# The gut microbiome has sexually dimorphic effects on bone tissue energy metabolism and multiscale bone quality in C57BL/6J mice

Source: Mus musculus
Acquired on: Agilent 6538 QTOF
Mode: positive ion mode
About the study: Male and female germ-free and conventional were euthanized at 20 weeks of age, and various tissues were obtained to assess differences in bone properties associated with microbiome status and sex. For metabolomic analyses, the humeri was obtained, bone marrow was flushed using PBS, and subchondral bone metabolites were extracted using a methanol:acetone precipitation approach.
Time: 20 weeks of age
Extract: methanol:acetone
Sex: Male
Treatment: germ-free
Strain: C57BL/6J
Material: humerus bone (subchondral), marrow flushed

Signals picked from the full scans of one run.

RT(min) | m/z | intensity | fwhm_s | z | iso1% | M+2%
4.64 | 310.218 | 4.8e4 | 8 | - | - | -
4.64 | 288.174 | 4.5e4 | 7 | - | - | -
4.64 | 176.159 | 3.8e4 | 7 | - | - | -
4.64 | 242.012 | 1.3e4 | 11 | - | - | -
4.64 | 210.048 | 1.3e4 | 11 | - | - | -
4.64 | 137.073 | 1.0e4 | 8 | - | - | -
4.64 | 400.174 | 9.7e3 | 8 | - | - | -
4.64 | 241.990 | 9.1e3 | 8 | - | - | -
4.66 | 392.199 | 6.0e4 | 7 | 1 | 15 | -
4.66 | 354.244 | 3.3e4 | 8 | - | - | -
4.66 | 376.221 | 2.0e4 | 10 | - | - | -
4.66 | 745.408 | 1.7e4 | 10 | 1 | 35 | -
4.66 | 436.224 | 1.5e4 | 11 | - | - | -
4.66 | 384.196 | 1.4e4 | 8 | - | - | -
4.66 | 226.022 | 9.5e3 | 11 | - | - | -
4.68 | 768.458 | 1.7e4 | 10 | 2 | 81 | -
4.68 | 760.467 | 1.3e4 | 10 | - | - | -
4.73 | 139.121 | 1.8e4 | 26 | - | - | -
4.73 | 776.548 | 1.5e4 | 12 | - | - | -
4.75 | 192.121 | 7.2e4 | 15 | - | - | -
4.75 | 748.516 | 2.6e4 | 10 | - | - | -
4.75 | 162.123 | 1.5e4 | 26 | - | - | -
4.75 | 774.534 | 1.4e4 | 11 | - | - | -
4.78 | 132.075 | 4.0e5 | 10 | 1 | 6 | -
4.78 | 132.099 | 1.1e5 | 18 | 1 | 7 | -
4.78 | 154.056 | 6.1e4 | 8 | - | - | -
4.78 | 136.045 | 5.5e4 | 10 | - | - | -
4.78 | 170.028 | 5.0e4 | 10 | - | - | -
4.78 | 176.035 | 4.3e4 | 19 | - | - | -
4.78 | 724.516 | 3.4e4 | 11 | 1 | 52 | -
4.78 | 752.547 | 3.1e4 | 12 | 1 | 47 | -
4.78 | 188.065 | 2.8e4 | 18 | - | - | -
4.78 | 750.535 | 1.8e4 | 14 | 1 | 44 | -
4.78 | 114.065 | 1.8e4 | 8 | - | - | -
4.78 | 746.501 | 1.2e4 | 7 | - | - | -
4.78 | 329.087 | 8.9e3 | 14 | - | - | -
4.80 | 792.543 | 8.6e4 | 8 | 1 | 46 | 24
4.80 | 814.527 | 2.2e4 | 10 | 1 | 48 | -
4.80 | 788.505 | 1.0e4 | 15 | - | - | -
4.80 | 830.495 | 8.7e3 | 7 | - | - | -
4.82 | 120.078 | 4.3e5 | 18 | 1 | 9 | -
4.82 | 103.053 | 7.8e4 | 11 | - | - | -
4.82 | 768.544 | 6.6e4 | 10 | 1 | 53 | 19
4.82 | 764.510 | 3.3e4 | 10 | 1 | 46 | -
4.82 | 166.083 | 3.2e4 | 12 | - | - | -
4.82 | 790.527 | 2.9e4 | 11 | 1 | 45 | -
4.82 | 203.135 | 2.6e4 | 10 | - | - | -
4.82 | 107.045 | 2.3e4 | 10 | - | - | -
4.82 | 208.112 | 2.1e4 | 10 | - | - | -
4.82 | 766.531 | 2.0e4 | 14 | 1 | 48 | -
4.82 | 786.494 | 1.2e4 | 12 | - | - | -
4.82 | 796.572 | 1.1e4 | 8 | - | - | -
4.82 | 131.046 | 1.1e4 | 16 | - | - | -
4.84 | 136.074 | 1.1e5 | 12 | 1 | 9 | -
4.84 | 123.042 | 5.5e4 | 12 | - | - | -
4.84 | 165.050 | 4.9e4 | 12 | - | - | -
4.84 | 119.048 | 2.9e4 | 11 | - | - | -
4.84 | 182.075 | 2.4e4 | 11 | - | - | -
4.84 | 118.082 | 2.1e4 | 11 | - | - | -
4.84 | 226.043 | 1.7e4 | 16 | - | - | -
4.84 | 147.041 | 1.7e4 | 11 | - | - | -
4.84 | 392.165 | 1.3e4 | 12 | - | - | -
4.84 | 728.547 | 1.3e4 | 11 | 1 | 42 | -
4.84 | 210.043 | 1.3e4 | 10 | - | - | -
4.84 | 726.530 | 1.2e4 | 12 | - | - | -
4.84 | 754.561 | 1.2e4 | 12 | - | - | -
4.84 | 105.043 | 9.5e3 | 16 | - | - | -
4.87 | 376.187 | 1.3e5 | 8 | 1 | 17 | -
4.87 | 387.277 | 2.1e4 | 10 | - | - | -
4.87 | 805.411 | 1.9e4 | 7 | - | - | -
4.87 | 702.536 | 1.4e4 | 11 | - | - | -
4.87 | 782.481 | 1.2e4 | 8 | - | - | -
4.87 | 378.200 | 1.1e4 | 11 | - | - | -
4.87 | 700.519 | 1.1e4 | 7 | - | - | -
4.89 | 100.109 | 1.2e5 | 33 | 1 | 7 | -
4.89 | 406.214 | 4.5e4 | 8 | 2 | 39 | -
4.89 | 744.545 | 3.7e4 | 8 | 1 | 49 | -
4.89 | 172.130 | 3.5e4 | 7 | - | - | -
4.89 | 414.195 | 2.5e4 | 8 | 2 | 37 | -
4.89 | 789.433 | 2.4e4 | 8 | 1 | 40 | -
4.89 | 148.038 | 1.4e4 | 12 | - | - | -
4.89 | 742.525 | 9.9e3 | 8 | - | - | -
4.89 | 420.247 | 8.9e3 | 16 | - | - | -
4.91 | 398.270 | 1.8e4 | 12 | - | - | -
4.91 | 718.528 | 1.8e4 | 8 | 1 | 37 | -
4.91 | 746.558 | 1.6e4 | 10 | - | - | -
4.91 | 716.515 | 1.1e4 | 5 | - | - | -
4.91 | 317.153 | 1.0e4 | 5 | - | - | -
4.91 | 730.566 | 9.0e3 | 11 | - | - | -
4.93 | 365.293 | 3.6e4 | 7 | - | - | -
4.93 | 485.351 | 1.7e4 | 10 | - | - | -
4.93 | 192.155 | 1.5e4 | 31 | - | - | -
4.93 | 174.143 | 1.4e4 | 12 | - | - | -
4.93 | 442.295 | 1.2e4 | 7 | - | - | -
4.93 | 128.140 | 1.1e4 | 19 | - | - | -
4.93 | 173.199 | 1.0e4 | 7 | - | - | -
4.93 | 192.020 | 8.8e3 | 11 | - | - | -
4.96 | 229.149 | 4.4e4 | 18 | - | - | -
4.96 | 214.003 | 1.7e4 | 14 | - | - | -
4.98 | 123.088 | 2.0e5 | 192 | - | - | -
5.00 | 102.053 | 1.9e4 | 16 | - | - | -
5.03 | 124.082 | 1.4e6 | 93 | 1 | 8 | -
5.03 | 138.101 | 1.1e5 | 40 | - | - | -
5.03 | 164.024 | 4.2e4 | 12 | - | - | -
5.03 | 179.997 | 2.1e4 | 12 | - | - | -
5.03 | 357.209 | 1.4e4 | 12 | - | - | -
5.03 | 152.115 | 1.4e4 | 105 | - | - | -
5.03 | 137.106 | 1.2e4 | 153 | - | - | -
5.05 | 138.097 | 1.1e5 | 16 | 1 | 9 | -
5.07 | 112.895 | 1.2e4 | 26 | - | - | -
5.07 | 122.068 | 1.1e4 | 12 | - | - | -
5.07 | 796.503 | 9.5e3 | 10 | 2 | 79 | -
5.07 | 166.128 | 8.8e3 | 84 | - | - | -
5.12 | 833.464 | 2.1e4 | 10 | 1 | 42 | -
5.12 | 150.012 | 1.7e4 | 15 | - | - | -
5.14 | 428.227 | 3.9e4 | 10 | 2 | 46 | -
5.14 | 436.209 | 1.1e4 | 10 | - | - | -
5.14 | 849.434 | 1.0e4 | 10 | 1 | 42 | -
5.18 | 154.021 | 1.1e4 | 12 | - | - | -
5.21 | 116.069 | 1.1e5 | 15 | 1 | 7 | -
5.21 | 160.031 | 4.6e4 | 14 | - | - | -
5.21 | 176.002 | 9.4e3 | 16 | - | - | -
5.23 | 836.530 | 1.8e4 | 22 | 1 | 53 | -
5.23 | 138.048 | 1.6e4 | 11 | - | - | -
5.23 | 176.007 | 1.1e4 | 15 | - | - | -
5.25 | 812.533 | 1.5e4 | 22 | 1 | 50 | -
5.28 | 139.104 | 8.9e3 | 87 | - | - | -
5.37 | 450.237 | 4.0e4 | 8 | 2 | 43 | -
5.37 | 877.485 | 1.5e4 | 8 | 1 | 41 | -
5.37 | 788.534 | 9.7e3 | 22 | 1 | 44 | -
5.39 | 158.114 | 9.9e4 | 18 | 1 | 10 | -
5.39 | 790.547 | 9.6e3 | 31 | 1 | 44 | -
5.41 | 144.099 | 1.1e5 | 18 | 1 | 8 | -
5.41 | 191.038 | 3.5e4 | 20 | - | - | -
5.41 | 130.048 | 1.6e4 | 22 | - | - | -
5.48 | 156.039 | 3.2e4 | 19 | - | - | -
5.48 | 120.907 | 9.0e3 | 131 | - | - | -
5.50 | 133.928 | 2.2e4 | 99 | - | - | -
5.50 | 135.923 | 1.5e4 | 48 | - | - | -
5.52 | 466.326 | 1.2e4 | 7 | 1 | 25 | -
5.55 | 464.308 | 9.6e3 | 11 | - | - | -
5.57 | 118.082 | 7.8e5 | 16 | 1 | 5 | 1
5.57 | 140.066 | 6.7e4 | 18 | 1 | 6 | -
5.57 | 438.289 | 2.9e4 | 11 | 1 | 26 | -
5.57 | 257.141 | 2.4e4 | 15 | 1 | 14 | -
5.59 | 472.247 | 3.5e4 | 8 | 2 | 57 | -
5.62 | 921.509 | 8.8e3 | 8 | 1 | 50 | -
5.64 | 526.282 | 4.9e4 | 12 | 1 | 36 | -
5.64 | 502.284 | 3.0e4 | 11 | 1 | 29 | -
5.64 | 548.264 | 9.1e3 | 12 | - | - | -
5.64 | 528.302 | 9.0e3 | 14 | - | - | -
5.68 | 480.300 | 1.9e4 | 11 | 1 | 22 | -
5.71 | 482.314 | 5.0e4 | 11 | 1 | 29 | -
5.71 | 504.297 | 1.3e4 | 11 | 1 | 29 | -
5.71 | 478.282 | 1.0e4 | 12 | - | - | -
5.77 | 454.283 | 2.2e4 | 10 | 1 | 24 | -
5.77 | 192.097 | 1.3e4 | 20 | - | - | -
5.80 | 909.534 | 2.0e4 | 14 | 1 | 52 | 26
5.82 | 627.526 | 2.2e4 | 14 | 1 | 43 | 16
5.84 | 494.264 | 3.1e4 | 8 | 2 | 48 | -
5.84 | 310.016 | 1.1e4 | 23 | - | - | -
5.89 | 878.557 | 1.5e4 | 8 | 1 | 57 | -
5.93 | 854.560 | 1.5e4 | 10 | 1 | 57 | -
5.96 | 451.160 | 8.3e4 | 20 | - | - | -
5.96 | 473.140 | 6.1e4 | 19 | 1 | 23 | -
5.96 | 495.123 | 1.8e4 | 18 | 1 | 20 | -
5.96 | 790.566 | 1.5e4 | 11 | 1 | 56 | -
5.98 | 834.589 | 1.5e5 | 8 | 1 | 52 | 25
5.98 | 138.097 | 7.9e4 | 15 | 1 | 9 | -
5.98 | 832.571 | 7.1e4 | 8 | 1 | 44 | -
5.98 | 856.574 | 2.4e4 | 10 | 1 | 53 | 31
5.98 | 452.158 | 1.9e4 | 18 | 1 | 19 | -
5.98 | 852.540 | 8.8e3 | 7 | 1 | 63 | -
6.00 | 810.591 | 1.5e5 | 8 | 1 | 48 | 22
6.00 | 830.555 | 6.9e4 | 10 | 1 | 49 | -
6.00 | 818.591 | 1.3e4 | 10 | 1 | 63 | -
6.00 | 496.215 | 8.7e3 | 10 | - | - | -
6.02 | 806.556 | 4.9e5 | 7 | 1 | 50 | -
6.02 | 828.542 | 6.7e4 | 8 | 1 | 53 | -
6.02 | 804.542 | 5.6e4 | 8 | 1 | 52 | -
6.02 | 794.591 | 4.4e4 | 8 | 1 | 51 | -
6.02 | 792.582 | 2.8e4 | 10 | 1 | 50 | -
6.02 | 796.611 | 2.6e4 | 10 | 1 | 49 | -
6.02 | 886.501 | 9.0e3 | 8 | - | - | -
6.05 | 782.559 | 3.0e5 | 10 | 1 | 47 | -
6.07 | 784.574 | 1.1e5 | 10 | 1 | 41 | -
6.07 | 138.101 | 7.7e4 | 60 | - | - | -
6.07 | 768.583 | 6.0e4 | 8 | 1 | 49 | 50
6.07 | 516.277 | 4.5e4 | 7 | 2 | 46 | -
6.09 | 786.592 | 1.9e5 | 8 | 1 | 48 | -
6.09 | 788.602 | 1.1e5 | 8 | 1 | 41 | 14
6.09 | 506.353 | 9.9e3 | 18 | - | - | -
6.12 | 760.572 | 5.9e5 | 7 | 1 | 46 | 21
6.12 | 758.560 | 3.0e5 | 7 | 1 | 46 | -
6.12 | 780.546 | 4.8e4 | 10 | 1 | 54 | -
6.12 | 772.609 | 3.5e4 | 8 | 1 | 46 | -
6.12 | 774.621 | 1.4e4 | 7 | - | - | -
6.12 | 504.336 | 9.7e3 | 12 | - | - | -
6.14 | 744.582 | 7.8e4 | 7 | 1 | 44 | -
6.14 | 754.523 | 1.4e4 | 10 | - | - | -
